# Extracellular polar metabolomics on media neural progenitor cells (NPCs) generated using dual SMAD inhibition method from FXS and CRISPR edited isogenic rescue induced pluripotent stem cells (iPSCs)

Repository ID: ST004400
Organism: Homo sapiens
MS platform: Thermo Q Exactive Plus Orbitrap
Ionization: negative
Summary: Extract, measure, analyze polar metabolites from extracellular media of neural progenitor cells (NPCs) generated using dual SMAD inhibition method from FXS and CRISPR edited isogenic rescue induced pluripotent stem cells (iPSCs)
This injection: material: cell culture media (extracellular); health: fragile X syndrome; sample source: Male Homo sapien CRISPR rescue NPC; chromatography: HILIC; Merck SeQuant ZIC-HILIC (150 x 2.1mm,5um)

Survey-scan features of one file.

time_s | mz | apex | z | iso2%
156 | 249.089 | 1.1e5 | - | -
156 | 344.783 | 8.8e4 | - | -
156 | 250.094 | 8.7e4 | - | -
156 | 308.127 | 8.4e4 | - | -
156 | 237.992 | 1.1e5 | - | -
158 | 143.107 | 5.5e5 | - | -
158 | 116.912 | 5.3e5 | - | -
158 | 118.916 | 3.2e5 | - | -
158 | 118.946 | 2.7e5 | - | -
158 | 204.088 | 2.4e5 | - | -
158 | 129.031 | 1.9e5 | - | -
158 | 146.024 | 1.4e5 | - | -
158 | 260.822 | 1.1e5 | - | -
158 | 332.786 | 1.0e5 | - | -
158 | 248.581 | 9.3e4 | - | -
158 | 258.921 | 8.2e4 | - | -
158 | 227.932 | 7.2e4 | - | -
158 | 314.946 | 6.3e4 | - | -
158 | 256.095 | 6.2e4 | - | -
159 | 80.915 | 7.7e5 | - | -
159 | 120.896 | 5.5e5 | - | -
159 | 160.903 | 4.9e5 | - | -
159 | 120.905 | 4.6e5 | - | -
159 | 116.895 | 4.4e5 | - | -
159 | 150.001 | 1.8e5 | - | -
159 | 118.885 | 1.8e5 | - | -
159 | 118.918 | 1.8e5 | - | -
159 | 97.181 | 1.5e5 | - | -
159 | 364.271 | 1.3e5 | - | -
159 | 224.013 | 1.0e5 | - | -
159 | 221.067 | 7.0e4 | - | -
159 | 225.934 | 6.4e4 | - | -
159 | 257.924 | 6.3e4 | - | -
159 | 239.989 | 6.3e4 | - | -
160 | 74.990 | 3.3e5 | - | -
160 | 239.105 | 2.6e5 | - | -
160 | 243.100 | 2.2e5 | - | -
160 | 199.073 | 1.9e5 | - | -
160 | 156.943 | 1.7e5 | - | -
160 | 162.853 | 1.7e5 | - | -
160 | 118.004 | 1.5e5 | - | -
160 | 278.116 | 1.3e5 | - | -
160 | 223.900 | 1.1e5 | - | -
160 | 121.003 | 1.1e5 | - | -
160 | 243.062 | 8.9e4 | - | -
160 | 253.121 | 8.6e4 | - | -
160 | 220.083 | 8.0e4 | - | -
160 | 270.111 | 7.2e4 | - | -
160 | 284.127 | 6.8e4 | - | -
160 | 261.089 | 6.7e4 | - | -
160 | 274.095 | 6.6e4 | - | -
160 | 328.962 | 6.4e4 | - | -
160 | 279.111 | 6.2e4 | - | -
160 | 292.131 | 6.1e4 | - | -
162 | 78.917 | 7.2e5 | - | -
162 | 201.077 | 3.1e5 | - | -
162 | 158.071 | 2.5e5 | - | -
162 | 162.041 | 2.5e5 | - | -
162 | 151.062 | 2.2e5 | - | -
162 | 142.040 | 2.1e5 | - | -
162 | 167.057 | 1.7e5 | - | -
162 | 90.026 | 1.4e5 | - | -
162 | 172.070 | 1.3e5 | - | -
162 | 160.856 | 1.1e5 | - | -
162 | 280.131 | 8.3e4 | - | -
162 | 93.044 | 7.9e4 | - | -
162 | 256.084 | 7.2e4 | - | -
162 | 245.079 | 6.7e4 | - | -
163 | 104.974 | 5.5e5 | - | -
163 | 91.021 | 4.2e5 | - | -
163 | 106.971 | 2.9e5 | - | -
163 | 336.859 | 2.8e5 | - | -
163 | 140.045 | 2.2e5 | - | -
163 | 107.037 | 1.9e5 | - | -
163 | 104.024 | 1.8e5 | - | -
163 | 178.072 | 1.2e5 | - | -
163 | 94.040 | 1.2e5 | - | -
163 | 130.050 | 1.1e5 | - | -
163 | 105.018 | 1.0e5 | - | -
163 | 96.960 | 7.5e4 | - | -
163 | 373.055 | 6.0e4 | - | -
165 | 144.945 | 2.9e5 | - | -
165 | 118.944 | 1.9e5 | - | -
165 | 116.947 | 1.8e5 | - | -
165 | 116.913 | 1.0e5 | - | -
165 | 236.125 | 6.2e4 | - | -
166 | 181.991 | 5.7e5 | - | -
166 | 94.992 | 2.6e5 | - | -
166 | 119.034 | 1.8e5 | - | -
166 | 157.086 | 1.6e5 | - | -
166 | 414.836 | 1.4e5 | - | -
166 | 109.028 | 9.7e4 | - | -
168 | 116.919 | 1.5e5 | - | -
168 | 126.018 | 1.1e5 | - | -
168 | 172.969 | 8.8e4 | - | -
168 | 74.992 | 7.5e4 | - | -
168 | 127.075 | 7.0e4 | - | -
168 | 250.948 | 6.5e4 | - | -
169 | 135.030 | 5.0e5 | - | -
169 | 76.003 | 3.5e5 | - | -
169 | 98.035 | 2.0e5 | - | -
169 | 137.046 | 2.0e5 | - | -
169 | 104.024 | 1.8e5 | - | -
169 | 176.046 | 1.7e5 | - | -
169 | 218.104 | 1.5e5 | - | -
169 | 201.089 | 1.5e5 | - | -
169 | 155.035 | 1.5e5 | - | -
169 | 139.039 | 1.3e5 | - | -
169 | 92.032 | 1.1e5 | - | -
169 | 139.003 | 1.1e5 | - | -
169 | 125.071 | 1.0e5 | - | -
169 | 158.054 | 1.0e5 | - | -
169 | 126.027 | 9.2e4 | - | -
169 | 153.041 | 8.9e4 | - | -
169 | 155.045 | 8.6e4 | - | -
169 | 220.084 | 8.0e4 | - | -
169 | 219.088 | 7.8e4 | - | -
169 | 267.074 | 6.2e4 | - | -
170 | 103.039 | 1.4e5 | - | -
170 | 185.111 | 9.0e4 | - | -
172 | 371.060 | 7.4e5 | 1 | 3
172 | 83.012 | 2.2e5 | - | -
172 | 177.041 | 1.6e5 | - | -
172 | 153.030 | 1.1e5 | - | -
172 | 144.066 | 9.3e4 | - | -
172 | 148.039 | 9.1e4 | - | -
173 | 261.134 | 1.2e5 | 1 | -
173 | 174.961 | 6.2e4 | - | -
175 | 131.070 | 3.0e5 | - | -
175 | 205.159 | 1.9e5 | - | -
175 | 139.006 | 1.6e5 | - | -
175 | 212.075 | 1.4e5 | - | -
175 | 138.018 | 1.2e5 | - | -
175 | 137.986 | 7.5e4 | - | -
175 | 138.055 | 6.7e4 | - | -
175 | 128.071 | 6.5e4 | - | -
176 | 199.062 | 1.5e5 | - | -
176 | 147.055 | 8.7e4 | - | -
176 | 73.016 | 7.1e4 | - | -
176 | 217.072 | 6.8e4 | - | -
178 | 100.945 | 4.1e5 | - | -
178 | 101.059 | 3.7e5 | - | -
178 | 143.070 | 1.1e5 | - | -
178 | 92.974 | 7.6e4 | - | -
178 | 132.048 | 7.3e4 | - | -
178 | 158.924 | 7.2e4 | - | -
179 | 192.087 | 3.1e5 | - | -
179 | 208.934 | 2.6e5 | - | -
179 | 194.939 | 1.4e5 | - | -
179 | 210.931 | 1.0e5 | - | -
180 | 169.097 | 2.6e5 | - | -
180 | 190.054 | 9.6e4 | - | -
180 | 122.975 | 9.0e4 | - | -
180 | 90.970 | 8.1e4 | - | -
180 | 139.974 | 7.6e4 | - | -
180 | 158.081 | 6.5e4 | - | -
182 | 77.968 | 1.9e5 | - | -
182 | 116.071 | 1.8e5 | - | -
182 | 158.035 | 1.4e5 | - | -
182 | 97.065 | 1.3e5 | - | -
182 | 152.001 | 1.3e5 | - | -
182 | 174.022 | 1.1e5 | - | -
182 | 111.044 | 6.0e4 | - | -
183 | 106.980 | 4.3e5 | - | -
183 | 138.030 | 2.2e5 | - | -
183 | 171.138 | 1.3e5 | - | -
183 | 115.050 | 1.3e5 | - | -
183 | 137.939 | 1.3e5 | - | -
183 | 186.983 | 1.0e5 | - | -
183 | 130.050 | 8.6e4 | - | -
183 | 136.039 | 7.9e4 | - | -
183 | 174.041 | 7.2e4 | - | -
183 | 231.088 | 6.2e4 | - | -
183 | 218.104 | 6.1e4 | - | -
185 | 194.905 | 7.2e5 | - | -
185 | 339.200 | 4.1e5 | - | -
185 | 89.036 | 1.7e5 | - | -
185 | 79.956 | 1.7e5 | - | -
185 | 220.101 | 6.5e4 | - | -
186 | 96.976 | 3.6e5 | - | -
186 | 133.991 | 2.0e5 | - | -
186 | 199.170 | 2.0e5 | - | -
186 | 142.050 | 1.7e5 | - | -
186 | 78.965 | 1.4e5 | - | -
186 | 195.905 | 1.2e5 | - | -
186 | 272.883 | 1.1e5 | - | -
186 | 149.071 | 6.8e4 | - | -
186 | 144.953 | 6.5e4 | - | -
186 | 161.035 | 6.1e4 | - | -
188 | 121.028 | 7.1e5 | - | -
188 | 246.008 | 1.3e5 | - | -
188 | 353.072 | 9.9e4 | - | -
188 | 168.049 | 9.1e4 | - | -
188 | 156.995 | 7.5e4 | - | -
188 | 154.086 | 7.0e4 | - | -
189 | 133.086 | 3.9e5 | - | -
189 | 176.020 | 3.7e5 | - | -
189 | 142.956 | 2.0e5 | - | -
189 | 242.068 | 8.6e4 | - | -
190 | 130.936 | 6.4e5 | - | -
190 | 148.014 | 2.0e5 | - | -
190 | 123.044 | 1.6e5 | - | -
190 | 225.077 | 7.5e4 | - | -
190 | 221.059 | 7.5e4 | - | -
190 | 239.068 | 7.2e4 | - | -
190 | 265.085 | 7.1e4 | - | -
190 | 403.049 | 6.4e4 | - | -
191 | 604.992 | 8.2e4 | - | -
191 | 367.028 | 6.0e4 | 1 | -
192 | 189.077 | 8.2e5 | - | -
192 | 172.062 | 8.0e5 | - | -
192 | 125.035 | 7.7e5 | - | -
192 | 128.926 | 7.5e5 | - | -
192 | 173.082 | 6.8e5 | - | -
192 | 109.003 | 6.7e5 | - | -
192 | 216.088 | 6.0e5 | - | -
192 | 210.078 | 5.9e5 | - | -
192 | 146.035 | 5.8e5 | - | -
192 | 119.024 | 5.6e5 | - | -
192 | 184.062 | 5.5e5 | - | -
192 | 111.055 | 5.1e5 | - | -
192 | 241.083 | 4.6e5 | - | -
192 | 214.073 | 4.3e5 | - | -
192 | 100.039 | 4.3e5 | - | -
192 | 96.055 | 4.2e5 | - | -
192 | 96.008 | 4.0e5 | - | -
192 | 164.046 | 4.0e5 | - | -
192 | 120.019 | 3.8e5 | - | -
192 | 203.093 | 3.8e5 | - | -
192 | 228.089 | 3.8e5 | - | -
192 | 196.062 | 3.7e5 | - | -
192 | 135.066 | 3.6e5 | - | -
192 | 127.050 | 3.3e5 | - | -
192 | 226.073 | 2.5e5 | - | -
192 | 255.100 | 2.2e5 | - | -
192 | 312.172 | 2.1e5 | - | -
192 | 110.974 | 2.1e5 | - | -
192 | 230.104 | 2.0e5 | - | -
192 | 229.084 | 1.7e5 | - | -
192 | 240.088 | 1.6e5 | - | -
192 | 246.099 | 1.6e5 | - | -
192 | 252.100 | 1.6e5 | - | -
192 | 226.109 | 1.4e5 | - | -
192 | 244.084 | 1.4e5 | - | -
192 | 257.116 | 1.2e5 | - | -
192 | 228.052 | 1.1e5 | - | -
192 | 265.120 | 1.0e5 | - | -
192 | 290.116 | 1.0e5 | - | -
192 | 283.131 | 9.8e4 | - | -
192 | 254.104 | 9.2e4 | - | -
192 | 234.099 | 9.1e4 | - | -
192 | 257.079 | 9.0e4 | - | -
192 | 238.084 | 8.3e4 | - | -
192 | 224.057 | 8.1e4 | - | -
192 | 235.083 | 7.7e4 | - | -
192 | 313.165 | 7.5e4 | - | -
192 | 226.084 | 7.1e4 | - | -
193 | 170.996 | 4.4e5 | - | -
193 | 120.995 | 4.3e5 | - | -
193 | 288.909 | 9.9e4 | - | -
193 | 415.023 | 8.8e4 | - | -
193 | 336.899 | 8.7e4 | - | -
193 | 241.073 | 7.9e4 | - | -
194 | 297.153 | 3.9e5 | - | -
195 | 128.920 | 5.3e5 | - | -
195 | 265.148 | 3.7e5 | - | -
195 | 294.179 | 1.1e5 | - | -
195 | 356.058 | 9.4e4 | - | -
195 | 499.150 | 8.9e4 | - | -
196 | 82.937 | 6.9e5 | - | -
196 | 84.933 | 4.4e5 | - | -
196 | 84.949 | 2.5e5 | - | -
196 | 135.970 | 2.4e5 | - | -
196 | 499.314 | 1.7e5 | - | -
196 | 277.121 | 1.1e5 | - | -
198 | 130.923 | 4.4e5 | - | -
198 | 224.094 | 2.6e5 | - | -
198 | 150.030 | 2.5e5 | - | -
198 | 243.100 | 2.4e5 | - | -
198 | 253.084 | 1.7e5 | - | -
198 | 232.084 | 1.6e5 | - | -
198 | 323.098 | 1.5e5 | - | -
198 | 266.152 | 1.3e5 | - | -
198 | 240.053 | 1.2e5 | - | -
198 | 353.067 | 6.6e4 | 1 | -
199 | 126.914 | 5.2e5 | - | -
199 | 130.881 | 2.2e5 | - | -
199 | 286.912 | 2.2e5 | - | -
199 | 258.099 | 1.5e5 | - | -
199 | 334.214 | 7.2e4 | - | -
200 | 223.073 | 2.3e5 | - | -
200 | 278.116 | 1.6e5 | - | -
200 | 247.119 | 1.5e5 | - | -
202 | 132.933 | 6.2e5 | - | -
202 | 245.079 | 1.5e5 | - | -
202 | 220.907 | 1.5e5 | - | -
203 | 84.936 | 5.8e5 | - | -
203 | 394.033 | 2.1e5 | - | -
203 | 396.030 | 1.7e5 | - | -
203 | 226.092 | 1.5e5 | - | -
203 | 296.829 | 9.0e4 | - | -
205 | 167.047 | 6.6e5 | - | -
205 | 128.946 | 6.2e5 | - | -
205 | 84.967 | 5.8e5 | - | -
205 | 97.181 | 4.3e5 | - | -
205 | 278.858 | 2.8e5 | - | -
205 | 276.861 | 2.4e5 | - | -
205 | 294.832 | 2.2e5 | - | -
205 | 352.041 | 2.2e5 | - | -
205 | 280.855 | 1.7e5 | - | -
205 | 338.024 | 7.0e4 | - | -
206 | 239.140 | 4.0e5 | - | -
206 | 375.031 | 3.6e5 | 1 | -
206 | 134.864 | 2.6e5 | - | -
206 | 238.108 | 2.5e5 | - | -
206 | 345.155 | 2.1e5 | - | -
206 | 292.835 | 2.0e5 | - | -
206 | 356.048 | 1.9e5 | - | -
207 | 175.062 | 7.6e5 | - | -
207 | 82.949 | 6.9e5 | - | -
207 | 114.018 | 6.8e5 | - | -
207 | 114.935 | 5.7e5 | - | -
207 | 149.046 | 5.7e5 | - | -
207 | 225.089 | 4.4e5 | - | -
207 | 132.867 | 4.3e5 | - | -
207 | 128.950 | 3.6e5 | - | -
207 | 224.094 | 2.4e5 | - | -
207 | 242.105 | 2.1e5 | - | -
207 | 340.203 | 1.9e5 | - | -
207 | 232.084 | 1.9e5 | - | -
207 | 266.090 | 1.4e5 | - | -
209 | 73.028 | 7.3e5 | - | -
209 | 111.055 | 3.0e5 | - | -
209 | 281.116 | 1.1e5 | - | -
209 | 223.798 | 1.1e5 | - | -
209 | 258.921 | 1.1e5 | - | -
209 | 221.045 | 1.1e5 | - | -
209 | 234.932 | 9.5e4 | - | -
209 | 298.156 | 8.7e4 | - | -
210 | 341.109 | 2.4e5 | - | -
210 | 229.039 | 1.3e5 | - | -
210 | 248.582 | 8.5e4 | - | -
210 | 250.948 | 7.0e4 | - | -
212 | 99.007 | 4.3e5 | - | -
212 | 114.935 | 4.1e5 | - | -
212 | 208.934 | 3.2e5 | - | -
212 | 121.028 | 2.8e5 | - | -
212 | 126.945 | 2.1e5 | - | -
212 | 109.028 | 1.9e5 | - | -
212 | 210.931 | 1.2e5 | - | -
212 | 244.120 | 7.1e4 | - | -
213 | 117.054 | 2.8e5 | - | -
213 | 164.890 | 1.5e5 | - | -
213 | 146.024 | 1.3e5 | - | -
213 | 111.044 | 9.9e4 | - | -
213 | 167.978 | 9.3e4 | - | -
215 | 325.184 | 8.1e5 | - | -
215 | 93.033 | 6.3e5 | - | -
215 | 71.012 | 4.4e5 | - | -
215 | 159.029 | 3.6e5 | - | -
215 | 143.107 | 3.6e5 | - | -
215 | 137.023 | 2.0e5 | - | -
215 | 139.003 | 1.6e5 | - | -
215 | 205.072 | 1.6e5 | - | -
215 | 115.050 | 1.6e5 | - | -
215 | 165.040 | 1.3e5 | - | -
215 | 137.046 | 1.2e5 | - | -
215 | 136.998 | 1.1e5 | - | -
215 | 114.055 | 1.0e5 | - | -
215 | 185.111 | 9.3e4 | - | -
215 | 220.083 | 9.2e4 | - | -
215 | 169.061 | 8.2e4 | - | -
215 | 253.217 | 7.7e4 | - | -
215 | 233.068 | 7.5e4 | - | -
215 | 257.240 | 7.2e4 | - | -
215 | 245.116 | 6.3e4 | - | -
216 | 121.040 | 7.7e5 | - | -
216 | 157.991 | 1.7e5 | - | -
216 | 201.089 | 1.1e5 | - | -
216 | 189.041 | 1.1e5 | - | -
216 | 96.983 | 1.1e5 | - | -
216 | 90.970 | 1.1e5 | - | -
216 | 220.101 | 9.4e4 | - | -
216 | 215.068 | 7.1e4 | - | -
217 | 86.023 | 6.3e5 | - | -
217 | 108.032 | 1.3e5 | - | -
217 | 136.014 | 1.3e5 | - | -
217 | 100.003 | 1.2e5 | - | -
217 | 114.001 | 1.1e5 | - | -
217 | 96.044 | 1.0e5 | - | -
217 | 157.013 | 9.5e4 | - | -
217 | 180.077 | 9.4e4 | - | -
217 | 165.066 | 9.3e4 | - | -
217 | 190.061 | 8.8e4 | - | -
217 | 92.032 | 8.6e4 | - | -
217 | 197.082 | 8.0e4 | - | -
219 | 208.064 | 1.5e5 | - | -
219 | 203.001 | 1.3e5 | - | -
219 | 429.047 | 1.1e5 | 1 | -
220 | 87.044 | 7.1e5 | - | -
